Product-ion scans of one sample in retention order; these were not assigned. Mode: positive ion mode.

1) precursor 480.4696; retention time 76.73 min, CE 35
462.350 = 100
184.097 = 23
368.197 = 5
463.323 = 4

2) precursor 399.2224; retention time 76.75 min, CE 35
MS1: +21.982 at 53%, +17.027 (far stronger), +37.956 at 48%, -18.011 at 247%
381.277 = 100
310.994 = 71
267.070 = 59
363.086 = 44
353.027 = 38
325.201 = 32
341.104 = 30
248.227 = 28
208.193 = 24
255.255 = 23
281.218 = 18
357.152 = 17
370.420 = 16
335.375 = 16
268.969 = 14
235.276 = 14
382.280 = 14
210.973 = 14

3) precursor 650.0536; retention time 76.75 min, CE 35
631.315 = 100
603.363 = 81
271.165 = 37
604.233 = 26
589.146 = 26
632.208 = 25
396.123 = 18
459.368 = 15
606.267 = 14
350.224 = 14
535.529 = 12
593.732 = 12
559.524 = 11
575.510 = 11
254.997 = 11
501.432 = 10
613.373 = 10
433.461 = 10

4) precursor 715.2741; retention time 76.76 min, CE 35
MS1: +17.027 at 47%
656.839 = 100
543.217 = 73
585.449 = 60
397.326 = 59
669.211 = 59
696.037 = 51
499.228 = 49
662.328 = 45
627.687 = 45
350.941 = 44
642.925 = 44
207.034 = 41
521.425 = 40
563.070 = 40
626.494 = 40
224.124 = 40
375.263 = 39
274.785 = 38

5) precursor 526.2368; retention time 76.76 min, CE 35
508.326 = 100
509.331 = 71
354.386 = 51
412.425 = 41
452.048 = 39
392.237 = 38
391.259 = 37
353.358 = 35
479.883 = 34
468.413 = 33
335.195 = 33
345.174 = 32
277.158 = 32
449.383 = 32
314.271 = 30
397.397 = 29
347.426 = 29
292.267 = 28

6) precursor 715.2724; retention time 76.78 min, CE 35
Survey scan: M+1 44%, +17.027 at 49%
696.446 = 100
281.025 = 69
537.247 = 68
494.145 = 52
437.245 = 51
641.319 = 43
523.500 = 40
597.395 = 39
323.264 = 36
369.320 = 35
270.959 = 33
441.500 = 33
697.301 = 32
295.104 = 32
371.301 = 31
511.463 = 31
469.107 = 31
493.251 = 30

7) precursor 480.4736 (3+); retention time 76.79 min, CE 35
462.398 = 100
184.065 = 32
423.405 = 8
437.781 = 7
420.330 = 6
406.427 = 6
319.352 = 6
307.491 = 5
471.361 = 5
652.513 = 5
445.082 = 5
422.250 = 5
308.331 = 5
379.297 = 5
403.290 = 5
371.916 = 4
337.375 = 4

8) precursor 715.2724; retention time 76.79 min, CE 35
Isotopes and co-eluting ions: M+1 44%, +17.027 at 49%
463.004 = 100
587.440 = 71
609.136 = 63
697.496 = 44
687.461 = 44
698.237 = 36
654.119 = 34
699.166 = 32
311.210 = 28
487.051 = 27
515.374 = 27
662.411 = 25
368.772 = 22
511.463 = 22
244.099 = 22
371.356 = 17
321.042 = 16
645.273 = 15

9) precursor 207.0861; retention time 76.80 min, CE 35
189.008 = 100
150.995 = 56
163.027 = 54
128.980 = 36
175.969 = 35
133.055 = 33
146.883 = 24
145.004 = 22
179.009 = 22
177.048 = 16
88.948 = 14
164.991 = 10
192.063 = 7
174.905 = 7
110.963 = 7
148.943 = 6
161.084 = 6
171.119 = 4

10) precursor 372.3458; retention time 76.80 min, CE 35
283.260 = 100

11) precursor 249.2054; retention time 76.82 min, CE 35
172.907 = 100
114.916 = 31
231.086 = 19
116.846 = 12
100.970 = 6

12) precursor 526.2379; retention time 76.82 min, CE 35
508.307 = 100
509.282 = 56
480.112 = 36
254.830 = 33
295.021 = 29
454.332 = 28
463.373 = 26
476.014 = 24
466.399 = 24
304.277 = 23
366.426 = 21
353.279 = 21
383.824 = 20
293.344 = 18
494.202 = 17
464.953 = 17
362.234 = 17
235.252 = 15

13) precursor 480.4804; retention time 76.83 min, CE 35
462.432 = 100
184.060 = 24
471.833 = 14
463.378 = 12
423.273 = 11
464.160 = 10
437.989 = 8
352.282 = 7
459.186 = 6
298.229 = 6
434.171 = 6
390.428 = 6
334.294 = 6
346.322 = 6
308.940 = 6
337.188 = 5
392.682 = 5
422.432 = 5

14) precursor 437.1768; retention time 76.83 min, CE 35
419.305 = 100
379.406 = 94
259.314 = 83
377.306 = 49
277.253 = 43
363.241 = 41
337.169 = 38
327.159 = 30
351.352 = 29
349.116 = 29
241.136 = 27
279.306 = 26
393.348 = 25
321.326 = 23
175.095 = 22
375.342 = 21
235.066 = 20
163.174 = 19

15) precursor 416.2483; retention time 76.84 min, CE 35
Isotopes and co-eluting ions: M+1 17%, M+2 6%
383.018 = 100
400.163 = 42
382.331 = 23
399.356 = 7
372.343 = 7
340.262 = 5
322.156 = 5
375.011 = 5
253.067 = 4
213.142 = 4
355.222 = 4

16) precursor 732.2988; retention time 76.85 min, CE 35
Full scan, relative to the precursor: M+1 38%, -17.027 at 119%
601.563 = 100
545.380 = 90
585.224 = 73
570.307 = 59
657.027 = 55
714.036 = 55
660.483 = 54
552.134 = 50
688.142 = 48
570.995 = 46
441.199 = 46
424.090 = 44
367.106 = 37
673.793 = 32
245.874 = 32
280.841 = 30
614.459 = 30
531.971 = 28

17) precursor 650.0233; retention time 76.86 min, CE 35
631.338 = 100
271.058 = 83
603.373 = 59
590.092 = 54
519.250 = 35
351.169 = 31
604.113 = 27
272.212 = 24
591.359 = 23
329.808 = 19
435.412 = 19
632.473 = 19
503.489 = 18
583.164 = 18
474.981 = 18
381.210 = 17
562.976 = 17
621.200 = 15

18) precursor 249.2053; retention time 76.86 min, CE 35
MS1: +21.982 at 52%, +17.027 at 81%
173.123 = 100
114.971 = 36
231.110 = 19
116.968 = 18
175.027 = 10
100.862 = 6
203.160 = 5

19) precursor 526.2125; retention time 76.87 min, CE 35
508.270 = 100
509.153 = 53
507.546 = 50
305.368 = 48
341.384 = 44
304.206 = 42
360.063 = 39
274.290 = 31
435.009 = 23
178.078 = 21
449.474 = 21
306.894 = 20
252.842 = 20
467.465 = 19
425.041 = 19
246.824 = 18
296.993 = 17
345.126 = 16

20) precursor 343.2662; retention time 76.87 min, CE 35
325.232 = 100

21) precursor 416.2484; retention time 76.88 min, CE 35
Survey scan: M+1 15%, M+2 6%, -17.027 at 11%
382.934 = 100
400.413 = 20
387.247 = 6
311.104 = 5
308.716 = 4
322.168 = 4

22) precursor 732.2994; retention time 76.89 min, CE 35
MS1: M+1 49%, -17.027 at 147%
571.674 = 100
696.164 = 81
700.082 = 75
513.434 = 65
685.734 = 43
446.427 = 41
579.289 = 40
700.697 = 38
714.310 = 38
657.499 = 36
485.079 = 36
408.999 = 35
584.512 = 35
718.043 = 32
326.396 = 31
247.019 = 30
266.914 = 30
427.052 = 28

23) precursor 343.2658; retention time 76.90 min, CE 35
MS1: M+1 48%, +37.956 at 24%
325.251 = 100
307.248 = 4

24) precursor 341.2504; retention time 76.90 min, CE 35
323.293 = 100
247.205 = 6
305.288 = 5

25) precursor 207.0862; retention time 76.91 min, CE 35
189.127 = 100
151.012 = 94
133.044 = 47
163.014 = 42
144.936 = 37
129.005 = 35
88.971 = 27
146.893 = 26
176.114 = 17
110.956 = 14
161.131 = 12
179.077 = 10
177.032 = 10
175.223 = 9
68.936 = 8
192.187 = 7
149.129 = 6
191.129 = 5

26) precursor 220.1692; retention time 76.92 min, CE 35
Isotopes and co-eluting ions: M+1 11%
121.977 = 100
104.933 = 24

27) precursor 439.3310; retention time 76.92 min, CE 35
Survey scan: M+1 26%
220.122 = 100
421.242 = 10
191.197 = 6

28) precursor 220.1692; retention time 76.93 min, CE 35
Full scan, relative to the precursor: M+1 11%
123.003 = 100
122.065 = 83
105.972 = 25
104.969 = 22

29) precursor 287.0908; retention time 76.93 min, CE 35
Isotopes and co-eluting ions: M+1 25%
202.921 = 100

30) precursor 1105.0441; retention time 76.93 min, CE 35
1085.971 = 100
942.482 = 68
958.089 = 46
1016.993 = 44
1087.248 = 42
1061.739 = 26
988.191 = 25
780.580 = 16

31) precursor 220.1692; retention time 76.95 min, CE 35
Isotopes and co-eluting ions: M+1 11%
121.947 = 100
104.971 = 23

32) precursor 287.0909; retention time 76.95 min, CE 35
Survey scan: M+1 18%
202.970 = 100

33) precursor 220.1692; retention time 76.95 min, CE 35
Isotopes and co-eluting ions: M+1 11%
123.072 = 100
121.991 = 72
105.930 = 24
104.948 = 20

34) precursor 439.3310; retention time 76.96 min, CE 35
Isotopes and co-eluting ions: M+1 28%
220.141 = 100
421.238 = 15
393.407 = 7
379.234 = 7
381.388 = 5
291.164 = 5
281.320 = 4

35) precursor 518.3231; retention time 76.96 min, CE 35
500.343 = 100
184.048 = 31

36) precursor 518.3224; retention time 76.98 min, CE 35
500.338 = 100
184.051 = 33

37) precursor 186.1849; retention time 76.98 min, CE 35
115.972 = 100
87.952 = 9
144.113 = 6
71.011 = 4

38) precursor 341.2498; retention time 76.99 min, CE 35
323.306 = 100
247.186 = 5

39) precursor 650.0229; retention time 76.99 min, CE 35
271.123 = 100
632.372 = 83
631.348 = 79
575.348 = 57
589.332 = 45
618.038 = 35
603.358 = 33
361.432 = 29
386.389 = 28
461.484 = 26
595.770 = 22
387.269 = 22
401.453 = 21
505.176 = 21
381.420 = 20
613.507 = 20
223.248 = 20
517.317 = 20

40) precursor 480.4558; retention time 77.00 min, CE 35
462.312 = 100
423.318 = 51
470.778 = 32
444.943 = 27
451.274 = 25
463.216 = 24
422.208 = 20
346.128 = 20
267.088 = 17
299.261 = 16
421.273 = 15
366.383 = 13
318.839 = 12
308.079 = 12
276.318 = 11
442.896 = 9
289.060 = 9
417.251 = 9

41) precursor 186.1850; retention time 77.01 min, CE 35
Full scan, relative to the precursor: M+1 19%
115.994 = 100
87.948 = 10
144.068 = 5
71.041 = 4

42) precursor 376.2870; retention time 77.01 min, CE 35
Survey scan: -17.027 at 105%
341.109 = 100
359.180 = 85
255.214 = 51
271.272 = 42
318.065 = 38
366.867 = 34
334.357 = 34
208.212 = 29
360.179 = 27
367.674 = 22
195.068 = 21
314.299 = 21
231.192 = 20
227.155 = 20
153.070 = 19
264.287 = 19
316.271 = 19
346.146 = 18

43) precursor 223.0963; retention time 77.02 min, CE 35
177.030 = 100
207.066 = 12
122.984 = 10
205.111 = 7
123.963 = 7

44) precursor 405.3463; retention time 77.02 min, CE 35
387.206 = 100
388.378 = 45
220.241 = 45
337.073 = 33
317.061 = 29
292.274 = 29
207.058 = 25
235.086 = 23
396.000 = 22
369.293 = 20
155.098 = 19
341.372 = 19
243.114 = 18
362.412 = 18
359.744 = 15
345.406 = 14
365.114 = 12
299.141 = 12

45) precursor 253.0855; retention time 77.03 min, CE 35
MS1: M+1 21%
236.008 = 100
151.115 = 70
210.150 = 58
237.175 = 44
206.119 = 43
176.106 = 39
152.105 = 34
218.150 = 28
190.095 = 21
194.160 = 20
239.195 = 20
172.081 = 19
208.045 = 17
161.899 = 14
224.151 = 13
226.122 = 13
188.153 = 12
212.059 = 11

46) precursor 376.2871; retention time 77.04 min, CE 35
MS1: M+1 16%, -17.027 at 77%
358.355 = 100
208.160 = 73
340.973 = 72
359.217 = 71
111.074 = 51
159.089 = 50
149.058 = 47
329.878 = 45
345.081 = 32
319.340 = 32
307.290 = 29
344.143 = 28
227.089 = 28
131.902 = 27
333.332 = 26
141.170 = 26
245.158 = 24
261.141 = 24

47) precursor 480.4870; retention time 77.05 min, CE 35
462.502 = 100
463.403 = 44
423.202 = 15
422.442 = 13
353.166 = 11
436.216 = 10
386.433 = 9
420.221 = 8
267.314 = 8
340.106 = 8
308.282 = 7
211.022 = 7
421.209 = 6
450.380 = 6
393.288 = 6
388.259 = 6
322.010 = 6
318.160 = 6

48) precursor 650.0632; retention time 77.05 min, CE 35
631.278 = 100
271.101 = 56
632.199 = 33
374.308 = 24
237.198 = 24
359.398 = 21
617.396 = 21
489.476 = 17
573.419 = 17
590.741 = 17
516.998 = 16
592.525 = 16
339.371 = 15
414.489 = 14
605.727 = 14
291.178 = 14
313.318 = 14
272.083 = 14

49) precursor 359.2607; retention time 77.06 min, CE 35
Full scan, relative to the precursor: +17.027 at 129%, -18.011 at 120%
340.790 = 100
278.282 = 23
313.144 = 16
323.038 = 15
247.229 = 15
171.106 = 13
331.091 = 12
271.124 = 11
286.982 = 11
251.127 = 9
123.120 = 8
285.061 = 8
133.031 = 8
233.278 = 7
227.126 = 7
315.155 = 7
315.817 = 7
243.045 = 7

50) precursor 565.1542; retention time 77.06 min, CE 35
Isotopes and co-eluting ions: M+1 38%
271.150 = 100
433.005 = 55
547.488 = 5

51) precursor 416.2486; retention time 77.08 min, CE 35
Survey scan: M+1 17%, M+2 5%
380.966 = 100
380.334 = 35
398.403 = 22
397.294 = 7
399.239 = 6

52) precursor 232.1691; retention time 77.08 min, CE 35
122.003 = 100
104.941 = 56
147.943 = 18

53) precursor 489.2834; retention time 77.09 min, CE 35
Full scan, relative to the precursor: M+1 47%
325.230 = 100
471.299 = 85
221.149 = 24
215.201 = 24
289.310 = 24
251.297 = 22
146.921 = 17
307.308 = 12
233.171 = 11
235.135 = 8
453.405 = 6
271.140 = 5
165.107 = 5
269.188 = 4

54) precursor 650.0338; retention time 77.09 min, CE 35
271.107 = 100
631.279 = 57
396.441 = 30
272.102 = 28
557.177 = 23
590.349 = 19
377.398 = 18
367.028 = 18
448.323 = 17
359.049 = 17
604.183 = 16
381.213 = 16
562.706 = 15
436.979 = 15
529.274 = 15
389.289 = 14
275.257 = 14
462.676 = 13

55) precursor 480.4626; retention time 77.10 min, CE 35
462.442 = 100
463.153 = 69
319.293 = 24
308.304 = 24
421.432 = 23
267.206 = 23
299.213 = 21
221.217 = 18
415.067 = 17
458.746 = 17
452.458 = 17
172.098 = 16
386.338 = 13
336.047 = 13
445.407 = 12
239.244 = 12
292.249 = 11
210.766 = 11

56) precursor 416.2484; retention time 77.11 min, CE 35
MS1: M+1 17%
381.017 = 100
398.825 = 27
380.206 = 25
397.451 = 5
398.073 = 4

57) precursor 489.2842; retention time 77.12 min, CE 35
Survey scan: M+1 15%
325.252 = 100
471.291 = 68
221.089 = 24
215.212 = 24
147.085 = 21
289.335 = 19
251.143 = 18
233.171 = 16
307.357 = 10
271.241 = 4

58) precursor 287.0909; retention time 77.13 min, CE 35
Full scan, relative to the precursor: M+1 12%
203.051 = 100
204.008 = 43
202.110 = 7

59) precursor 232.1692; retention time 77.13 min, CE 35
121.944 = 100
105.000 = 61
147.973 = 19

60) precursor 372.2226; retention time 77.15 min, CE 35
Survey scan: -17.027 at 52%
283.309 = 100
353.706 = 5

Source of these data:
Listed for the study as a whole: Petroselinum crispum, blank sample
Mass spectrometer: LTQ-FT (Thermo Fisher Scientific)
This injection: treatment: greenhouse grown; organism: Petroselinum crispum; cultivar: Paramount
Title: LC-MS analysis of parsley
Repository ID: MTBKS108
